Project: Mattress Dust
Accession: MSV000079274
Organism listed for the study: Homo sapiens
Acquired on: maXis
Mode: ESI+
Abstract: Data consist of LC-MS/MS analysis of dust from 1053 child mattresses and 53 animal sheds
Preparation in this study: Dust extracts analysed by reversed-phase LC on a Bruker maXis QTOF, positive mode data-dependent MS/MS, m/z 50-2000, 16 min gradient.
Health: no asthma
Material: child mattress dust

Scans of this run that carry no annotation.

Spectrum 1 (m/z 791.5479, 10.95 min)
strong (>30%): 791.547
medium (5-30%): 184.071 708.465 708.967 709.454
weak (<5%): 312.297

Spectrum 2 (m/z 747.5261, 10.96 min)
strong (>30%): 747.522
weak (<5%): 133.084 177.112 184.071 311.299 312.289

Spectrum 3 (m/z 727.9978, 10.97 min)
strong (>30%): 133.084 144.078 166.088 177.112 210.116 221.139 254.142 311.293
medium (5-30%): 377.216

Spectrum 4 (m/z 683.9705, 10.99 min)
strong (>30%): 133.085 144.077 166.089 177.111 188.101 283.261 297.240 311.294 325.271 377.215
medium (5-30%): 221.136 232.130 312.293 421.246

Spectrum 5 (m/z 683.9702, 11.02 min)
strong (>30%): 133.086 144.075 166.090 177.111 188.101 283.262 284.264 311.293 325.272
medium (5-30%): 265.164 297.241 333.188 377.212 421.239

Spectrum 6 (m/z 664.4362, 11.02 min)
strong (>30%): 664.436
medium (5-30%): 661.477
weak (<5%): 133.085 144.075 166.088 177.111 188.102 210.118 297.277 307.259 311.297 333.188 485.349 507.272

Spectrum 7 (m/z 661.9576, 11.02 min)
strong (>30%): 659.470
medium (5-30%): 133.087 144.075 166.088 177.112 188.101 221.137 254.143 281.247 333.191 377.210 421.241 657.368
weak (<5%): 375.197

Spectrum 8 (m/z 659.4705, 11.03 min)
strong (>30%): 659.469
medium (5-30%): 133.086 144.075 166.089 177.110 188.103 221.134 377.211
weak (<5%): 134.090 281.243 307.263 419.227 421.241 657.373

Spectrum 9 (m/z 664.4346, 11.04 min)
strong (>30%): 664.435
weak (<5%): 133.085 144.075 166.090 177.109 188.100 210.116 232.128 281.246 297.276 307.261 333.185 661.475 662.567

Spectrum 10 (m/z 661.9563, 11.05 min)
strong (>30%): 133.086 166.089 659.470
medium (5-30%): 144.077 177.111 188.100 210.115 221.137 281.243 307.263 377.213 419.226 421.240 657.357

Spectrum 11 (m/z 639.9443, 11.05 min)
strong (>30%): 133.086 144.078 166.088 177.111 188.102 253.215 255.230 281.244 307.264 309.275 377.212 421.238
medium (5-30%): 311.291 333.187

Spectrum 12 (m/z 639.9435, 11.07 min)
strong (>30%): 133.085 144.076 166.089 177.112 255.231
medium (5-30%): 188.102 221.136 253.216 309.278 310.281 377.210 613.335 636.552 637.550

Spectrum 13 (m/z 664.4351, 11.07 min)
strong (>30%): 664.437
medium (5-30%): 166.088 281.246 283.265 297.274 307.262 308.266 309.273 662.573
weak (<5%): 133.085 144.074 177.110 282.250 311.293

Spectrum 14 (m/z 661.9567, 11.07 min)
strong (>30%): 281.246 307.260 659.466
medium (5-30%): 133.085 144.076 166.091 177.108 282.248 297.279 308.261 377.207 657.367

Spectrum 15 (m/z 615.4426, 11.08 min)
strong (>30%): 615.442
medium (5-30%): 133.086 144.078 166.089 177.110 419.228
weak (<5%): 221.136 331.173

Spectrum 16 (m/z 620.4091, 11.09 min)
strong (>30%): 620.410
medium (5-30%): 166.089
weak (<5%): 133.085 144.077 177.110 188.106 269.248 281.244 289.162 377.213 421.236 613.328 614.344 617.444

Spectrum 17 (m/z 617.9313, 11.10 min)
strong (>30%): 133.086 144.076 177.109 377.211 615.443
medium (5-30%): 166.089 188.102 210.118 221.134 413.281 419.215 421.237 485.348 613.345

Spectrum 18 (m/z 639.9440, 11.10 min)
strong (>30%): 133.086 144.077 253.217 254.212 255.231 256.234 283.268 307.262 309.277 636.556 637.558
medium (5-30%): 281.247 308.264 310.284

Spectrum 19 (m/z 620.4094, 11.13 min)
strong (>30%): 620.408
weak (<5%): 133.085 144.075 166.089 177.110 221.137 241.217 255.228 283.258 295.259 618.474

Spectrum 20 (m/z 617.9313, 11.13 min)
strong (>30%): 117.092 133.084 144.075 166.088 177.110 221.140 333.187 377.210 421.240 615.439

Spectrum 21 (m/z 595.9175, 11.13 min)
strong (>30%): 133.084 144.074 166.089 177.111 210.116 221.137 255.231 269.246 283.264 333.186 377.212
medium (5-30%): 188.099 421.242 569.309

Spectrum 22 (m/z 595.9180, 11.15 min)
strong (>30%): 133.086 134.088 144.076 177.111 221.136 255.227 283.262 377.213
medium (5-30%): 166.089 188.101 269.246 421.229 525.282 569.312

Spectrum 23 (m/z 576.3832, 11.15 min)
strong (>30%): 576.382
weak (<5%): 133.087 144.076 166.089 177.112 188.104 210.115 221.135 333.186 377.213 573.426

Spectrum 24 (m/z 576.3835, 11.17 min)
strong (>30%): 576.384
weak (<5%): 133.086 144.074 166.087 177.112 188.100 210.112 221.137 333.184 377.215 419.220 421.239 471.329 569.310

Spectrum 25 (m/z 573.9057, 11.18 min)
strong (>30%): 133.085 144.077 166.088 177.111 188.100 210.113 221.137 333.187 377.212 569.312 571.415
medium (5-30%): 134.088 499.363 515.358

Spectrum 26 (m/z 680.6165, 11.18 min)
strong (>30%): 307.261 311.294 680.617
medium (5-30%): 245.225 263.235 283.261 308.268 309.274 312.295 323.255 325.271 326.272 678.596
weak (<5%): 313.295

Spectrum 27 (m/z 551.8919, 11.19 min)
strong (>30%): 133.087 144.075 166.091 177.113 188.102 377.212 421.234 525.301
medium (5-30%): 227.201 255.232 298.345 311.299 333.181 513.376

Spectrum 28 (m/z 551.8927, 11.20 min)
strong (>30%): 133.085 144.074 177.111 377.212
medium (5-30%): 122.066 166.088 175.098 178.121 188.100 221.140 333.190 421.239 481.257 525.287

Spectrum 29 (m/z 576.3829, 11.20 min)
strong (>30%): 576.383
medium (5-30%): 133.086 166.091 177.109 377.216

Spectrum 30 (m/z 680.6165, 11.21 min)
strong (>30%): 307.263 311.293 680.617
medium (5-30%): 263.236 283.265 308.265 312.296 323.255 325.274 678.605
weak (<5%): 245.223 309.278 313.296

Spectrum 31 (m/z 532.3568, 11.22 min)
strong (>30%): 532.356
medium (5-30%): 166.090 177.108 525.284
weak (<5%): 133.086 188.104 333.183 421.234 529.387

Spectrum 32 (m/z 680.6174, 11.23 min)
strong (>30%): 307.262 311.293 680.618
medium (5-30%): 245.226 263.235 283.260 308.264 309.274 312.296 323.256 325.271 678.601
weak (<5%): 313.299 326.280

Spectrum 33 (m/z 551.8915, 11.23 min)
strong (>30%): 144.076 177.114

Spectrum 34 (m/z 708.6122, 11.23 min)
strong (>30%): 311.293 323.257 708.610
medium (5-30%): 283.260 307.261 309.274 312.296 324.260 325.270 706.595

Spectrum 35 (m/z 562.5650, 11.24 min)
strong (>30%): 281.293 282.281 562.565
medium (5-30%): 283.278 532.358
weak (<5%): 253.261 560.394

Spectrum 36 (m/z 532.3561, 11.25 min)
strong (>30%): 532.354
medium (5-30%): 133.085 177.111 525.284
weak (<5%): 166.086 188.098 333.189 377.209

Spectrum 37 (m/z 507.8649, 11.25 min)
strong (>30%): 133.086 144.077 177.110 481.258
medium (5-30%): 188.100 333.187 377.212

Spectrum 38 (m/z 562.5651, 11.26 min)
strong (>30%): 281.294 282.280 562.564
medium (5-30%): 283.280
weak (<5%): 309.324

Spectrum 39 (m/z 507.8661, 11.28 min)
strong (>30%): 133.085 144.076 166.088 177.109 188.100 377.209
medium (5-30%): 481.253

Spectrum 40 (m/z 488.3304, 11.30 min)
strong (>30%): 488.330
medium (5-30%): 133.086 144.074 421.226 481.244

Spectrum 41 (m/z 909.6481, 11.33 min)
strong (>30%): 909.649

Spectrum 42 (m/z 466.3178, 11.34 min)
strong (>30%): 466.316
medium (5-30%): 144.078 270.316 437.246

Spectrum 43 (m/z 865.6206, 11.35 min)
strong (>30%): 865.620
weak (<5%): 861.651

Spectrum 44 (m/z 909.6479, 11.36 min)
strong (>30%): 909.649

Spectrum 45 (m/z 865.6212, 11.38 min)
strong (>30%): 865.621

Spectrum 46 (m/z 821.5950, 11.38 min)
strong (>30%): 821.594
weak (<5%): 133.086

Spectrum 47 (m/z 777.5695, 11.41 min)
strong (>30%): 777.569
weak (<5%): 133.085 184.073 775.545

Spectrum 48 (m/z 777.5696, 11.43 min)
strong (>30%): 777.569
weak (<5%): 133.087 134.091 184.072 281.245

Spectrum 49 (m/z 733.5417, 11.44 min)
strong (>30%): 733.542
weak (<5%): 731.522

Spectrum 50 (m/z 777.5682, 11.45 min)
strong (>30%): 777.570
weak (<5%): 184.072 281.244 774.511

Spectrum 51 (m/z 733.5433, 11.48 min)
strong (>30%): 733.544
weak (<5%): 133.089 184.074 731.529

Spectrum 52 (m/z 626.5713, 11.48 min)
strong (>30%): 255.231 269.247 283.262 626.571
medium (5-30%): 256.235 270.249 284.265 297.277
weak (<5%): 285.269 298.280 311.293

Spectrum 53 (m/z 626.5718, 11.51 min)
strong (>30%): 255.231 269.248 283.262
medium (5-30%): 256.234 270.250 284.265 297.277 298.281 626.571
weak (<5%): 285.269 309.279 310.279 311.293 623.578

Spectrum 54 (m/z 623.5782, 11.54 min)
strong (>30%): 269.246 283.262 295.263 309.277
medium (5-30%): 255.231 270.251 281.246 284.266 296.265 297.276 298.282 310.281 311.291 623.583

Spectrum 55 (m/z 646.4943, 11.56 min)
strong (>30%): 646.492
medium (5-30%): 283.263 284.264 285.268 295.260 297.279 309.276 643.598
weak (<5%): 256.235 286.270 307.264 310.293 643.475 644.472

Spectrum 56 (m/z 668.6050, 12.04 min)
strong (>30%): 283.262 309.276 666.599
medium (5-30%): 281.245 284.265 285.267 310.280 311.291 312.294 668.597

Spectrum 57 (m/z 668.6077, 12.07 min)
strong (>30%): 283.261 284.264 309.278 666.602
medium (5-30%): 281.245 310.280 311.291 312.296 668.607
weak (<5%): 282.255 285.260

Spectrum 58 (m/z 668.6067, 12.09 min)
strong (>30%): 283.262 309.278 666.601
medium (5-30%): 281.246 284.264 310.281 311.291 312.296 668.613
weak (<5%): 285.269

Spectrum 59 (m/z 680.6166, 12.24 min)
strong (>30%): 283.262 297.277 309.278 680.617
medium (5-30%): 281.247 284.265 295.261 298.279 310.280 311.292 323.291
weak (<5%): 296.265 312.298

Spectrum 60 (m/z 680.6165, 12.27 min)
strong (>30%): 283.261 297.278 309.277 680.615
medium (5-30%): 281.247 284.264 295.262 296.258 298.279 310.281 311.287 312.300 323.296

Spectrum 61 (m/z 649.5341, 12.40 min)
strong (>30%): 309.279 649.535
medium (5-30%): 283.259 297.275 311.293 396.341

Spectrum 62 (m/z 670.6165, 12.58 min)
strong (>30%): 283.261 311.293 668.620
medium (5-30%): 284.265 285.271 309.278 312.296 313.296
weak (<5%): 307.262

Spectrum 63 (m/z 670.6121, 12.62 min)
strong (>30%): 283.261 311.292
medium (5-30%): 284.263 309.276 312.298 313.302 668.621 670.617
weak (<5%): 297.280

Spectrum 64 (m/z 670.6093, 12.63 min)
strong (>30%): 283.262 311.292
medium (5-30%): 284.264 285.267 309.276 312.295 313.302 668.617 670.606
weak (<5%): 310.281

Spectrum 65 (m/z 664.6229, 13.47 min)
strong (>30%): 309.277 311.293 664.621
medium (5-30%): 283.257 310.281 312.297 313.298

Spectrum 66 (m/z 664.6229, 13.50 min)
strong (>30%): 309.277 311.292 664.620
medium (5-30%): 283.260 310.280 312.296 313.302

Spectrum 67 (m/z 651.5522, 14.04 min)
strong (>30%): 311.294 651.553
medium (5-30%): 255.238 283.262 297.276 312.297
weak (<5%): 298.282
